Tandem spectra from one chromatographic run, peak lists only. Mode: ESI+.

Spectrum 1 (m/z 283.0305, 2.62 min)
# Product m/z,rel. int.
95.8635,9
117.1323,9
124.8403,9
267.0004,21
268.9787,100
268.9945,15
283.0306,34

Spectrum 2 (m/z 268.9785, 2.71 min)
# Product m/z,rel. int.
64.0964,1
64.9451,1
103.0522,1
138.9913,1
245.8856,1
268.9784,100

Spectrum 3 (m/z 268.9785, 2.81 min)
# Product m/z,rel. int.
140.0507,1
253.9561,1
268.9783,100

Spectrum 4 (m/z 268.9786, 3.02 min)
# Product m/z,rel. int.
53.0669,1
128.0002,1
148.0412,1
163.8763,1
191.0321,1
245.8867,2
253.9554,1
268.9785,100

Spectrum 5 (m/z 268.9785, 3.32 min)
# Product m/z,rel. int.
148.0368,1
268.9783,100

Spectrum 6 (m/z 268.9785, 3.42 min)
# Product m/z,rel. int.
95.0635,1
110.8492,1
135.9186,1
174.8700,1
188.1321,1
207.2537,1
224.0466,1
245.8875,1
252.2172,1
253.9554,1
268.9783,100

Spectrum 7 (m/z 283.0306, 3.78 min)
# Product m/z,rel. int.
54.0590,12
86.0884,11
224.0932,13
268.9785,100
283.0302,25

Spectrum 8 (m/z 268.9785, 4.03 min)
# Product m/z,rel. int.
71.9549,1
96.0267,1
115.0598,1
136.9016,1
139.1406,1
238.7566,1
256.8203,1
268.9784,100

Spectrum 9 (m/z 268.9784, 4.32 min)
# Product m/z,rel. int.
68.0005,1
73.0123,1
75.9182,1
128.0167,1
235.9024,1
268.9783,100

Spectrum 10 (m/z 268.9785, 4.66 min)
# Product m/z,rel. int.
76.9429,1
111.1272,1
205.9640,1
268.9784,100

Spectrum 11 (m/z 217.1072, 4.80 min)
# Product m/z,rel. int.
75.0928,4
83.0497,6
83.0861,5
111.0445,7
129.0547,9
155.0704,92
173.0809,14
193.9476,13
193.9642,5
199.0966,7
217.1065,100

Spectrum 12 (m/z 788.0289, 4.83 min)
# Product m/z,rel. int.
145.8575,4
167.1660,4
188.8870,4
272.0133,4
278.0030,100
303.3397,30
482.2113,4

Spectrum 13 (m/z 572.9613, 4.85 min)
# Product m/z,rel. int.
108.0447,5
124.0218,11
140.0165,86
156.0112,9
190.0433,26
219.9999,4
271.9918,5
288.9988,10
303.3326,7
353.9691,100
433.9533,14
435.9677,19
497.9144,5
572.9615,36

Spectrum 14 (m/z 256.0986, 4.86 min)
# Product m/z,rel. int.
92.0500,5
108.0449,11
156.0114,100

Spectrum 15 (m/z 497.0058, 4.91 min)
# Product m/z,rel. int.
105.0339,9
118.0655,28
140.0166,17
303.3425,8
353.9694,100
439.0014,15
471.0273,5
497.0068,25

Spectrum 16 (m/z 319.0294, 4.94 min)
# Product m/z,rel. int.
118.0654,51
216.0138,6
234.0239,100
278.0028,61
303.3455,9

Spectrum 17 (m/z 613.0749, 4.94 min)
# Product m/z,rel. int.
245.9825,10
246.9903,32
257.9822,4
273.9770,14
345.0299,4
389.0196,29
390.0273,100
391.0352,10
407.0302,43
434.0175,5
435.0247,27

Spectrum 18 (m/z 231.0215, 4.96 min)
# Product m/z,rel. int.
81.0340,5
101.9642,9
105.0339,70
108.9587,4
119.9747,6
134.0602,12
150.9843,18
166.9792,7
182.9740,16
184.9304,6
189.9950,21
193.9899,5
200.9844,28
205.9900,29
207.9461,10
207.9724,4
208.0057,100
209.9848,45
212.0000,4
221.9849,52
224.0005,59
226.0162,11
227.9953,49
231.0217,15

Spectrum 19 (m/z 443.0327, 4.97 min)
# Product m/z,rel. int.
256.0059,30
281.9851,100
299.9960,55
303.3432,27
443.0334,28

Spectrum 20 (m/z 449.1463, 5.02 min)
# Product m/z,rel. int.
255.0668,79
273.0773,100
296.0936,8
303.3418,4
449.1468,19

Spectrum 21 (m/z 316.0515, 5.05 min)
# Product m/z,rel. int.
218.8810,7
275.0251,14
279.0205,4
293.0359,100
303.3339,8

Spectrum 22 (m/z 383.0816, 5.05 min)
# Product m/z,rel. int.
271.0123,5
295.1022,100
339.0920,40
383.0820,49

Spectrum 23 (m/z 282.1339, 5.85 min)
# Product m/z,rel. int.
100.1228,72
120.1190,63
131.0113,59
219.9872,100

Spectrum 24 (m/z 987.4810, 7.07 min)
# Product m/z,rel. int.
149.1329,6
217.1588,6
223.9411,4
303.3384,6
419.3313,5
437.3409,13
455.3538,16
617.4050,100

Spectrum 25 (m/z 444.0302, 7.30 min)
# Product m/z,rel. int.
50.0091,4
68.9373,5
115.8909,5
210.0039,5
253.8852,5
256.9990,17
261.0251,5
262.0512,6
272.9944,8
296.7001,5
296.7238,5
303.3354,41
323.8175,5
444.0296,100

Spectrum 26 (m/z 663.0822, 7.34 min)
# Product m/z,rel. int.
108.0448,14
140.0163,10
156.0115,100
179.0706,5
225.0694,8
235.0536,25
253.0642,5
256.0209,67
259.0837,7
274.0532,4
380.0736,9
390.0574,9
408.0686,25

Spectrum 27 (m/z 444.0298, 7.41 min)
# Product m/z,rel. int.
106.9370,3
144.9464,4
145.9282,4
224.1815,4
256.9986,19
272.9933,10
303.3315,5
373.8427,4
379.7600,4
412.0032,9
444.0292,100

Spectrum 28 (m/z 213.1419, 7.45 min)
# Product m/z,rel. int.
61.9926,1
129.0482,8
131.0271,3
145.0429,15
147.0216,1
179.0999,3
195.1312,12
197.1106,7
213.1416,100

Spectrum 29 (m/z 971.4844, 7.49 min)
# Product m/z,rel. int.
141.0182,5
164.9484,4
177.1640,4
303.3336,21
421.3464,11
439.3575,11
528.4756,4
555.1243,4
563.4808,4
601.4097,100
812.0492,4
820.5526,4
942.8583,5

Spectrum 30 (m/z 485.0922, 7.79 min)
# Product m/z,rel. int.
189.0526,6
257.0353,25
288.0536,7
303.3416,18
444.0660,100
485.0925,5

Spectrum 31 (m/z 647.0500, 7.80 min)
# Product m/z,rel. int.
108.0446,12
156.0114,70
205.0068,14
218.2223,9
219.0222,35
235.0171,24
236.0254,5
237.0328,100
256.0208,13
303.3268,5
303.3481,6
320.0158,57
392.0367,73
475.0188,7
492.0464,40
647.0497,13

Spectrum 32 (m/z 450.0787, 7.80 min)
# Product m/z,rel. int.
167.0703,8
234.0463,6
235.0536,100
266.0715,6
418.0522,32
450.0788,26

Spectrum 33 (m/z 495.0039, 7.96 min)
# Product m/z,rel. int.
70.0758,4
108.0449,11
156.0116,19
177.0361,7
206.7970,4
209.0256,15
222.7935,6
262.7263,5
303.3361,14
314.1142,5
339.9996,100
375.1906,4
384.6586,5
495.0033,45

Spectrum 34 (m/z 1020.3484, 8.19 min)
# Product m/z,rel. int.
215.9715,7
273.2206,4
275.9929,81
277.0009,4
287.9924,8
288.9998,7
290.0078,5
299.9920,4
303.3286,15
303.3505,9
318.0026,10
360.0126,7
378.0245,100
518.1991,5
534.1915,7
535.1988,8
540.0763,5
552.2031,5
576.2012,24
696.2449,19
697.2495,5

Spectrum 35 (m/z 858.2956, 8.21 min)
# Product m/z,rel. int.
185.9613,4
187.9773,7
215.9718,13
233.9824,6
273.2217,4
275.9929,100
287.9927,8
289.0004,12
290.0081,5
299.9935,7
302.0079,4
303.3315,6
318.0036,12
336.0128,4
360.0137,7
378.0244,78
457.7891,5
534.1905,8
552.2008,6
576.2011,21

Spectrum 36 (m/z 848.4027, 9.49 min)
# Product m/z,rel. int.
199.0213,15
200.0250,7
201.0261,6
218.0759,5
303.3380,14
357.0423,4
375.0535,20
376.0565,20
377.0581,28
378.0605,10
436.3311,4
453.3360,26
454.3399,49
471.3483,7
472.3519,7
493.3300,9
494.3325,32
495.3351,20
496.3384,19
512.3439,11
513.3452,10
514.3475,9
535.3602,7
537.3666,7
556.3303,5
574.3421,4
610.3401,6
611.3173,8
612.3198,28
654.3313,8
670.3649,22
671.3700,23
672.3735,71
690.3527,9
830.3625,4
848.4024,100

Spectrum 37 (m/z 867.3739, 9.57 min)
# Product m/z,rel. int.
62.9824,5
104.9926,8
116.1445,5
116.9924,7
126.9394,5
148.9823,8
150.8794,5
159.0030,40
212.1844,5
221.0033,35
239.0138,8
270.7875,5
281.0244,18
282.1580,5
303.3283,16
305.0242,20
374.2867,5
379.0248,16
397.0354,100
402.7398,5
453.3367,34
471.3465,7
616.0907,6
673.3323,9
691.3424,60
716.0471,5
867.3736,89

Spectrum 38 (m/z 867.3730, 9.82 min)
# Product m/z,rel. int.
62.9825,6
104.9926,7
116.9927,5
118.9719,6
132.9873,5
148.9822,5
159.0029,41
175.1474,5
189.1638,7
221.0031,25
239.0138,10
281.0251,24
298.9863,4
303.3377,9
305.0251,20
379.0245,10
397.0356,100
415.0436,6
453.3360,24
515.3107,8
557.2753,9
673.3331,6
691.3425,48
816.4402,5
867.3749,73

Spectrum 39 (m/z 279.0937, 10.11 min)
# Product m/z,rel. int.
53.0184,1
61.9743,1
62.0950,1
70.0663,1
70.0732,1
72.0014,1
120.1400,1
183.2367,1
219.0571,12
268.9345,1
279.0935,100

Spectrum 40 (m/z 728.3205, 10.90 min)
# Product m/z,rel. int.
137.0598,79
156.1241,4
159.0422,5
208.9783,5
208.9897,12
225.1342,4
226.9878,21
226.9999,6
250.0035,5
250.0166,5
303.3352,10
319.0508,5
344.0950,7
359.1174,4
360.1263,6
378.1368,4
384.8261,4
422.1233,5
423.1215,100
424.1244,5
464.1466,11

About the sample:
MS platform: Orbitrap QExactive HF
Study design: Interlaboratory comparison of LC-MS/MS analysis of marine dissolved organic matter and algal extracts. Samples include algal extract, a marine DOM mixture, and their mixtures at different ratios, with blanks and QC.
Preparation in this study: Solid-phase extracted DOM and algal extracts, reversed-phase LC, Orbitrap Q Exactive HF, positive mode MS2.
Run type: pooled QC
Data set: DOM Interlab-LCMS 2021 - lab15
Repository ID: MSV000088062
